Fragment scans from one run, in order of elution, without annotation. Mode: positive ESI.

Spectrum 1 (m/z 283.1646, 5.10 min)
- > 30 %: 206.1185, 215.1239, 224.1289
- 5–30 %: 133.1057, 145.1053, 159.1217, 161.1364, 187.1094, 200.1196, 233.1333

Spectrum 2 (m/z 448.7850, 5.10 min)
- > 30 %: 159.1216, 355.2665, 429.2338, 445.2290, 447.2446
- 5–30 %: 147.1205, 161.1370, 356.2698, 411.2249, 430.2390

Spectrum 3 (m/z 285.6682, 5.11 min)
- > 30 %: 206.1182, 215.1237, 224.1289
- 5–30 %: 105.0754, 145.1058, 159.1214, 187.1087, 197.1120, 200.1183, 233.1331

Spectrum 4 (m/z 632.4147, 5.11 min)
- > 30 %: 355.2654, 373.2764, 447.2432, 465.2547
- 5–30 %: 353.2491, 356.2706, 445.2253, 463.2397, 481.2483, 632.4144

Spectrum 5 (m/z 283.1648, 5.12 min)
- > 30 %: 206.1172, 215.1229, 224.1293
- 5–30 %: 133.1053, 145.1053, 161.1366, 187.1107, 200.1187, 223.1211, 233.1337

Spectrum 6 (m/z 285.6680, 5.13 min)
- > 30 %: 206.1185, 215.1232, 224.1290
- 5–30 %: 105.0753, 145.1059, 159.1208, 197.1112, 200.1180, 233.1332, 269.1097

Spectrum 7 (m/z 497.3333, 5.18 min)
- > 30 %: 131.0751
- 5–30 %: 103.0805, 117.0969, 132.0782, 149.1004, 159.1211, 189.1301, 429.2358, 464.2810, 466.2597

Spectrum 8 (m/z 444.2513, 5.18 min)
- > 30 %: 138.0962, 140.1112, 251.1788
- 5–30 %: 122.0650, 124.0809, 207.1532, 252.1818, 355.2672, 429.2308, 444.2526

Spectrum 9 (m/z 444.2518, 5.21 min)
- > 30 %: 138.0958, 140.1116, 251.1800
- 5–30 %: 122.0645, 124.0794, 159.1210, 253.1962, 355.2682, 429.2333, 444.2544

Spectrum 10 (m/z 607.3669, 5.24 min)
- > 30 %: 607.3680
- 5–30 %: 467.2513, 485.2588, 535.3470, 536.3499
- ≤ 5 %: 289.1570, 468.2542, 486.2612, 565.2137, 583.2241

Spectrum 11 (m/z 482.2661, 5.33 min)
- > 30 %: 162.1168, 335.1913, 353.2027
- 5–30 %: 86.1020, 158.1004, 176.1116, 289.1933, 317.1826, 336.1942, 354.2052

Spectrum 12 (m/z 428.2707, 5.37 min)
- > 30 %: 355.2654
- 5–30 %: 147.1212, 159.1208, 161.1367, 213.1672, 245.1568, 247.1726, 356.2693, 373.2762, 411.2233

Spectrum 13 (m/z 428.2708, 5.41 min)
- > 30 %: 355.2658
- 5–30 %: 145.1059, 147.1209, 159.1213, 199.1516, 213.1676, 245.1574, 356.2693, 373.2755, 411.2229

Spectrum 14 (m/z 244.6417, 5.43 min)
- > 30 %: 91.0608, 105.0759, 107.0912, 170.0827, 196.0975, 206.1172, 215.1234, 224.1283
- 5–30 %: 97.9732, 119.0913

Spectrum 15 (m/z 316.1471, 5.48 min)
- > 30 %: 180.1057, 240.0580
- 5–30 %: 124.0806, 138.0967, 181.1097, 204.0392, 222.0475, 224.0636, 242.0727, 258.0685

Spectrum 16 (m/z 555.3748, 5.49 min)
- > 30 %: 131.0751, 455.3154
- 5–30 %: 103.0801, 117.0968, 132.0789, 166.0896, 277.0932, 449.2605, 456.3178, 473.3145

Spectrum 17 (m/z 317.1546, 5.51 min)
- > 30 %: 180.1061
- 5–30 %: 124.0803, 138.0959, 181.1077, 206.0523, 222.0490, 224.0625, 240.0582, 242.0753, 258.0685

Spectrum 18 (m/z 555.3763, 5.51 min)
- > 30 %: 131.0746, 455.3151, 456.3180
- 5–30 %: 103.0806, 117.0963, 132.0787, 180.1054, 277.0935, 449.2613, 553.2497

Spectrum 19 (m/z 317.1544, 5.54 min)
- > 30 %: 180.1056, 240.0568
- 5–30 %: 124.0808, 138.0958, 181.1094, 196.0695, 222.0486, 224.0623, 242.0739, 258.0664

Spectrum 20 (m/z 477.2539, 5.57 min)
- > 30 %: 431.2487, 449.2588, 450.2628
- 5–30 %: 413.2386, 432.2513
- ≤ 5 %: 149.1006, 180.1063, 395.2264, 451.2657, 467.2677

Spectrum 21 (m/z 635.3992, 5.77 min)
- > 30 %: 635.3995
- 5–30 %: 563.3784, 564.3811
- ≤ 5 %: 131.0753, 565.3843

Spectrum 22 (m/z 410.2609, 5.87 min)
- > 30 %: 145.1049, 147.1215, 309.2597, 355.2656, 357.2804
- 5–30 %: 109.1081, 149.1378, 159.1220, 215.1833, 337.2531

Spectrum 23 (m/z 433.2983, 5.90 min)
- > 30 %: 119.0900, 133.0688, 135.1201, 145.1044, 147.1212, 161.1387, 357.2830, 411.2258, 429.2357, 431.2489

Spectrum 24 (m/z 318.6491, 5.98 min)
- > 30 %: 203.9998, 222.0087, 264.0224, 282.0327
- 5–30 %: 119.0885, 145.1047, 220.0300, 238.0409, 240.0214, 246.0096

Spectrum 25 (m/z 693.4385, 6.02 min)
- > 30 %: 693.4388
- 5–30 %: 621.4182
- ≤ 5 %: 131.0746, 622.4235, 623.4281

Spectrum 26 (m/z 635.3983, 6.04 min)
- > 30 %: 633.3564, 635.3981
- 5–30 %: 85.0337, 130.0905, 144.1065, 411.2540, 563.3754, 564.3798
- ≤ 5 %: 131.0914, 164.0415

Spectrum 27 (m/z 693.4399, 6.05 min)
- > 30 %: 693.4400
- 5–30 %: 621.4185
- ≤ 5 %: 131.0741, 622.4214, 623.4232

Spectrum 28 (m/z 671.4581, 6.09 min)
- > 30 %: 131.0747
- 5–30 %: 103.0807, 117.0959, 132.0771, 175.1361, 189.1125, 357.2820, 547.2305
- ≤ 5 %: 358.2821, 530.2103

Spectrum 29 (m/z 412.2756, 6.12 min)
- > 30 %: 357.2815
- 5–30 %: 135.1211, 147.1213, 149.1366, 161.1363, 175.1530, 215.1828, 247.1715, 358.2846, 395.2267

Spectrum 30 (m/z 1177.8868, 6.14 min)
- > 30 %: 357.2818, 358.2849
- 5–30 %: 339.2710, 375.2920, 376.2952, 785.5942, 786.5977
- ≤ 5 %: 359.2878, 767.5835, 787.6011

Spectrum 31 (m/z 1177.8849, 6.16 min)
- > 30 %: 357.2809, 358.2841
- 5–30 %: 339.2701, 375.2913, 376.2945, 785.5924, 786.5957
- ≤ 5 %: 359.2870, 767.5821, 787.5994

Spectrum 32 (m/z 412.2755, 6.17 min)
- > 30 %: 357.2803
- 5–30 %: 135.1212, 147.1216, 149.1370, 161.1359, 215.1805, 247.1717, 275.2019, 358.2835, 395.2278

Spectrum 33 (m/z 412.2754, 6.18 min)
- > 30 %: 357.2806
- 5–30 %: 133.1056, 135.1214, 147.1206, 149.1360, 161.1368, 215.1821, 247.1728, 358.2840, 395.2267

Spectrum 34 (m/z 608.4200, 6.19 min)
- > 30 %: 357.2808, 449.2581
- 5–30 %: 358.2843, 431.2481, 432.2509, 447.2426, 450.2615, 467.2686, 468.2704
- ≤ 5 %: 339.2721

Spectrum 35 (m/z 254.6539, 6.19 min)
- > 30 %: 93.0741, 95.0909, 105.0751, 107.0913, 119.0899, 130.0511, 144.0668, 170.0828, 217.0779, 225.1362

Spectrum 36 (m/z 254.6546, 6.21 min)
- > 30 %: 81.0757, 95.0910, 105.0748, 107.0898, 130.0511, 170.0828, 184.0980, 203.0629, 217.0791, 225.1353

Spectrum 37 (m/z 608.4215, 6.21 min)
- > 30 %: 357.2815, 449.2586
- 5–30 %: 358.2841, 431.2483, 432.2515, 447.2420, 450.2628, 467.2699, 468.2720
- ≤ 5 %: 359.2876

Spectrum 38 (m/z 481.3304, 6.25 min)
- > 30 %: 481.3302
- 5–30 %: 149.0996, 189.1320, 357.2858, 397.2696, 432.2541, 437.2657, 438.2674, 449.2598, 450.2642

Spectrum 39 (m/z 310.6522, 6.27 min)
- > 30 %: 220.0329, 238.0419, 248.0272, 266.0377
- 5–30 %: 202.0223, 204.0384, 213.1685, 222.0478, 230.0150, 240.0579

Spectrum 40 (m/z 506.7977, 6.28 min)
- > 30 %: 248.0267, 266.0369, 355.2668, 356.2704, 357.2819, 449.2578
- 5–30 %: 230.0151, 429.2332, 431.2456, 447.2499

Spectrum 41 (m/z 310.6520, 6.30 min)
- > 30 %: 220.0305, 238.0412, 248.0262, 266.0366
- 5–30 %: 145.1048, 184.0093, 202.0216, 222.0446, 230.0170, 240.0573

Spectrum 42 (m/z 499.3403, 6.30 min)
- > 30 %: 497.3108, 499.3403
- 5–30 %: 333.2426, 461.2938, 461.7952, 497.8061
- ≤ 5 %: 131.0754, 433.2803, 462.2939, 479.3181

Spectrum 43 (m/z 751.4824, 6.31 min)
- > 30 %: 751.4825
- 5–30 %: 679.4606
- ≤ 5 %: 131.0761, 137.0641, 361.2403, 680.4629

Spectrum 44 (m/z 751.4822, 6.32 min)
- > 30 %: 751.4820
- 5–30 %: 679.4605
- ≤ 5 %: 131.0750, 137.0640, 361.2373, 680.4647, 681.4697

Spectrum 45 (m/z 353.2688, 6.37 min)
- > 30 %: 107.0903, 109.1056, 119.0902, 121.1062, 133.1056, 135.1212, 147.1219, 175.1516, 215.1825, 353.2680

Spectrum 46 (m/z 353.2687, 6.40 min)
- > 30 %: 107.0905, 121.1059, 133.1059, 135.1222, 147.1203, 149.1368, 161.1369, 179.0382, 215.1832, 353.2692

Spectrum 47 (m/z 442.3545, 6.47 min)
- > 30 %: 85.0340, 442.3558
- 5–30 %: 95.0913, 133.1057, 144.1048, 147.1208, 149.0996, 151.0803, 191.1092, 299.2635

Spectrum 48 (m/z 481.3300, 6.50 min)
- > 30 %: 481.3319
- 5–30 %: 147.1214, 149.1008, 161.1358, 411.3293, 417.3132, 446.2923, 463.2814, 464.2856, 479.2796

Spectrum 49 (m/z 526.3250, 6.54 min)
- > 30 %: 490.3131, 526.3240
- 5–30 %: 131.0751, 165.0951, 201.1001, 490.8143, 491.3203
- ≤ 5 %: 103.0813, 230.1222, 259.1414

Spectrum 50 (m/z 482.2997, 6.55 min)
- > 30 %: 482.2992
- 5–30 %: 131.0760, 149.1000, 189.1332, 201.1005, 230.1197, 446.2869, 446.7898, 463.2802, 479.2829

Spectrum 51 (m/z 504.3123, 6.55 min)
- > 30 %: 468.3006, 504.3107
- 5–30 %: 131.0744, 230.1198, 468.8026, 469.3021, 501.3553, 502.3590
- ≤ 5 %: 181.0846, 201.1007

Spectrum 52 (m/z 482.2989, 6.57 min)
- > 30 %: 482.2976
- 5–30 %: 131.0744, 149.0996, 201.1000, 230.1198, 446.2860, 446.7863
- ≤ 5 %: 153.0727, 189.1333, 479.3019

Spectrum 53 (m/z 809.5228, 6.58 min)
- > 30 %: 809.5223
- ≤ 5 %: 131.0746, 737.5027, 738.5048

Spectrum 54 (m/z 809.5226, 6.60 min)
- > 30 %: 809.5226
- ≤ 5 %: 131.0744, 737.5011, 738.5070

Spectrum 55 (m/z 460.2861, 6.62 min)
- > 30 %: 149.1005, 151.0798, 460.2849
- 5–30 %: 135.1201, 152.0822, 161.1368, 175.1158, 189.1299, 191.1090, 205.1264

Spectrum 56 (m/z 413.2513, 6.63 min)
- > 30 %: 149.0995, 161.1367, 175.1166, 189.1310, 201.0994, 230.1214
- 5–30 %: 135.1207, 145.1056, 147.1210, 181.0851

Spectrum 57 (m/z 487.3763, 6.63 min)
- > 30 %: 487.3781
- 5–30 %: 159.1215, 441.3432, 484.3109, 485.3240
- ≤ 5 %: 147.1210, 253.1984, 423.3199, 442.3483, 485.2599

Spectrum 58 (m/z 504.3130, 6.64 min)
- > 30 %: 504.3127
- 5–30 %: 184.0783, 468.2970, 468.8011, 501.3126, 501.3559, 502.3117, 502.3551
- ≤ 5 %: 95.0914, 475.3120

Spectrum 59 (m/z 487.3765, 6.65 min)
- > 30 %: 487.3775
- 5–30 %: 149.0997, 423.3313, 441.3354, 484.3382, 485.3543
- ≤ 5 %: 95.0910, 147.1196, 424.3300, 442.3451

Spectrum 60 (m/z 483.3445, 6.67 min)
- > 30 %: 483.3451
- 5–30 %: 481.3295
- ≤ 5 %: 126.0264, 133.1062, 135.1201, 149.1009, 333.2382, 441.3367, 446.2843, 480.3038

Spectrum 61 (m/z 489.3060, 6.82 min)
- > 30 %: 487.3751, 489.3063
- 5–30 %: 131.0745, 201.0993, 453.2961, 453.7983, 454.2972, 486.3661
- ≤ 5 %: 122.0334, 149.1024

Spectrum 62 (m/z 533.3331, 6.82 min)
- > 30 %: 533.3322
- 5–30 %: 131.0744, 497.3211, 497.8242
- ≤ 5 %: 117.0953, 230.1221, 242.2866, 498.3248, 531.3272, 531.3593

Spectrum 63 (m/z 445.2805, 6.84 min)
- > 30 %: 445.2800
- 5–30 %: 135.1223, 149.0996, 174.0961, 189.1315, 201.1003, 223.1331, 230.1219, 409.2701, 409.7726

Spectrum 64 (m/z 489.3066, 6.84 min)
- > 30 %: 487.3776, 489.3062
- 5–30 %: 453.2925, 453.7985, 486.3638
- ≤ 5 %: 105.0741, 117.0958, 131.0741, 201.0972, 454.3015

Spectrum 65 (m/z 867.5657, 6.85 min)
- > 30 %: 867.5662
- ≤ 5 %: 131.0752, 795.5453, 796.5480

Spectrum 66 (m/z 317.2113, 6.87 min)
- > 30 %: 161.1366, 243.0889, 261.1050, 317.2108
- 5–30 %: 95.0902, 107.0910, 121.1051, 133.1060, 136.1248, 147.1191

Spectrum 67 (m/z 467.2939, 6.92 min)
- > 30 %: 467.2951
- 5–30 %: 149.0994, 189.1301, 292.3041, 438.2888, 465.2974
- ≤ 5 %: 175.1151, 301.1561, 310.3111, 427.2834

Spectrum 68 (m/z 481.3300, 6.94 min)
- > 30 %: 481.3306
- 5–30 %: 184.0772, 187.0396, 317.2474
- ≤ 5 %: 104.1128, 149.1021, 165.0959, 224.0909, 318.2513, 479.3191

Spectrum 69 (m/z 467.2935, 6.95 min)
- > 30 %: 467.2935
- 5–30 %: 149.1006, 189.1332, 292.3064, 301.1585, 427.2809, 465.2988
- ≤ 5 %: 137.0630, 320.2042, 438.2890

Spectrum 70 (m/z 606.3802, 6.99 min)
- > 30 %: 606.3790
- 5–30 %: 131.0746, 570.3691, 570.8719, 571.3723
- ≤ 5 %: 103.0809, 142.9435, 201.0997, 230.1226, 259.1418

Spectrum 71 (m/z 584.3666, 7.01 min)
- > 30 %: 584.3651
- 5–30 %: 131.0740, 548.3552, 548.8558, 549.3615
- ≤ 5 %: 103.0803, 117.0946, 133.0896, 230.1187, 299.1420

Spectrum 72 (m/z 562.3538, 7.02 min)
- > 30 %: 562.3524
- 5–30 %: 131.0745, 526.3417, 526.8449, 527.3448
- ≤ 5 %: 103.0802, 132.0775, 201.1008, 230.1189, 259.1431

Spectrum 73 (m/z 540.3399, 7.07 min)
- > 30 %: 540.3401
- 5–30 %: 504.3288, 504.8297
- ≤ 5 %: 117.0963, 131.0760, 132.1082, 175.1355, 361.1867, 505.3307, 511.3345

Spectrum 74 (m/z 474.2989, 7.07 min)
- > 30 %: 438.2899, 474.3014
- 5–30 %: 131.0741, 438.7932, 439.2946
- ≤ 5 %: 165.0945, 174.0942, 181.0869, 201.0998, 230.1228

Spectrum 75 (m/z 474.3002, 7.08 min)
- > 30 %: 438.2914, 474.3008
- 5–30 %: 131.0744, 201.0983, 438.7940
- ≤ 5 %: 149.1000, 174.0942, 230.1213, 430.3056, 439.2945

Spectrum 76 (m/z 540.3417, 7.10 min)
- > 30 %: 540.3407
- ≤ 5 %: 117.0966, 131.0759, 175.1362, 419.2288, 477.2687, 504.3308, 504.8322, 511.3363, 511.8373

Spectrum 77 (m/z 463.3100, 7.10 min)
- > 30 %: 131.0750, 151.0798, 433.2660, 451.2765
- 5–30 %: 149.1011, 159.1217, 165.0948, 189.1315, 415.2509, 461.2717

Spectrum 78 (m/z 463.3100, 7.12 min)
- > 30 %: 151.0800
- 5–30 %: 109.1062, 131.0750, 149.0987, 152.0815, 191.1101, 403.2303, 415.2491, 433.2632, 451.2784

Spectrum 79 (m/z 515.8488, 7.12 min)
- > 30 %: 117.0938, 375.1997, 433.2414, 482.3161, 489.3231, 489.8313, 491.2930, 513.3154, 513.3546, 514.2741

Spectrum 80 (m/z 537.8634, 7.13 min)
- > 30 %: 103.0434, 117.0962, 131.0750, 175.1380, 419.2280, 504.3299, 504.8322, 535.3121
- 5–30 %: 115.0813, 313.2033

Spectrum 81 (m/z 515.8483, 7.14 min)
- > 30 %: 117.0960, 233.1800, 375.2024, 433.2460, 482.3178, 489.3199, 491.2833, 513.3239, 513.3492, 514.2722

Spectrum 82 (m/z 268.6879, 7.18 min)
- > 30 %: 221.1597, 230.1650, 239.1709
- 5–30 %: 95.0912, 109.1060, 143.0405, 161.1376, 187.1527, 212.1544, 248.1735

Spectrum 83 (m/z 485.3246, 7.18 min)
- > 30 %: 149.1015, 188.0760, 422.3370, 422.8318, 431.3399, 482.3316, 483.3418
- 5–30 %: 413.3298, 447.2552, 459.3206

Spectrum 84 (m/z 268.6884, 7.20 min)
- > 30 %: 221.1585, 230.1642, 239.1715
- 5–30 %: 95.0913, 109.1056, 135.1219, 143.0437, 161.0519, 161.1358, 248.1751

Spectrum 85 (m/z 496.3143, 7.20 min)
- > 30 %: 496.3137
- ≤ 5 %: 155.0142, 165.0951, 331.1713, 389.2146, 447.2634, 460.3003, 467.3041, 467.8091, 493.3306

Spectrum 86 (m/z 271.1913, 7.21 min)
- > 30 %: 221.1618, 230.1651, 239.1710
- 5–30 %: 81.0764, 107.0904, 109.1055, 133.1057, 135.1212, 248.1756, 255.2118

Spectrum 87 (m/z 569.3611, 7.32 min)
- > 30 %: 569.3593
- ≤ 5 %: 103.0448, 117.0955, 165.0943, 175.1366, 361.1844, 419.2258, 533.3499, 533.8514, 540.3595

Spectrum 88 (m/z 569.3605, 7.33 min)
- > 30 %: 569.3597
- 5–30 %: 165.0939
- ≤ 5 %: 103.0433, 117.0948, 361.1846, 477.2672, 533.3510, 533.8495, 540.3541, 540.8494

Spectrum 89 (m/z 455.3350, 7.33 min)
- > 30 %: 455.3342
- 5–30 %: 115.0414
- ≤ 5 %: 133.1051, 147.1218, 149.0968, 161.1355, 165.0953, 357.2338, 363.2909, 453.2611

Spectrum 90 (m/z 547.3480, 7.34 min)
- > 30 %: 547.3472
- ≤ 5 %: 103.0443, 117.0956, 233.1785, 375.2032, 433.2439, 511.3378, 511.8335, 518.3442, 523.3279

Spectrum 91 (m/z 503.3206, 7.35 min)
- > 30 %: 467.3104, 503.3199
- 5–30 %: 131.0750, 467.8108, 468.3099, 501.3578
- ≤ 5 %: 122.0310, 468.8146, 487.3131, 500.3786

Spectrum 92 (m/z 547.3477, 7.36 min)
- > 30 %: 547.3467
- ≤ 5 %: 103.0440, 117.0951, 375.2018, 433.2423, 491.2829, 505.3206, 518.3411, 518.8477, 523.3340

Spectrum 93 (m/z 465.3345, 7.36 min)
- > 30 %: 465.3345
- 5–30 %: 135.1231, 149.1013, 151.0804, 165.0949, 317.2475, 381.2778
- ≤ 5 %: 147.1218, 189.1301, 463.2970

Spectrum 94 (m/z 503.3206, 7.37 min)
- > 30 %: 467.3118, 503.3217
- 5–30 %: 131.0739, 467.8118, 468.3114, 501.3544
- ≤ 5 %: 103.0815, 122.0325, 327.1765, 500.3853

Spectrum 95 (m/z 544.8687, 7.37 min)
- > 30 %: 103.0442, 117.0950, 175.1365, 375.1993, 433.2424, 491.2863, 505.3216, 511.3321, 518.3486, 523.3286

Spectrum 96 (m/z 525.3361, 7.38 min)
- > 30 %: 525.3350
- 5–30 %: 104.1127, 184.0775
- ≤ 5 %: 86.1023, 117.0964, 447.2599, 489.3241, 489.8276, 496.3300, 496.8340

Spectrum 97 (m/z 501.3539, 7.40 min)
- > 30 %: 501.3567
- 5–30 %: 467.3105, 467.8140, 499.3745
- ≤ 5 %: 131.0735, 230.1192, 259.1421, 337.2752, 498.3621, 499.2776

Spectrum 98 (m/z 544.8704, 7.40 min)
- > 30 %: 103.0455, 117.0947, 175.1364, 317.1579, 375.1955, 433.2442, 487.2874, 505.3155, 518.3526, 543.3178

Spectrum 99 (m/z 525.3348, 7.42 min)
- > 30 %: 525.3354
- 5–30 %: 184.0773, 496.3308
- ≤ 5 %: 104.1121, 117.0946, 175.1363, 341.3075, 389.2191, 447.2597, 496.8318

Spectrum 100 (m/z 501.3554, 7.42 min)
- > 30 %: 501.3566
- 5–30 %: 467.3120, 467.8161, 499.3752
- ≤ 5 %: 87.0498, 131.0748, 154.0882, 166.0909, 208.1011, 468.3192

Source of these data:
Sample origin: Mus musculus
Acquired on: impact
Preparation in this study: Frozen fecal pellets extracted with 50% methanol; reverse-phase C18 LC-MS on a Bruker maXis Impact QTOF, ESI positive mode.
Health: Chagas disease (infected)
Infection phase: post
Extract: 50% methanol
Material: feces
Time: day 49 post-infection
Method: LC-MS C18 positive ESI, maXis Impact
Treatment: Trypanosoma cruzi infection (CL+Luc)
Latitude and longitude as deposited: 32.84 N, 117.26 W
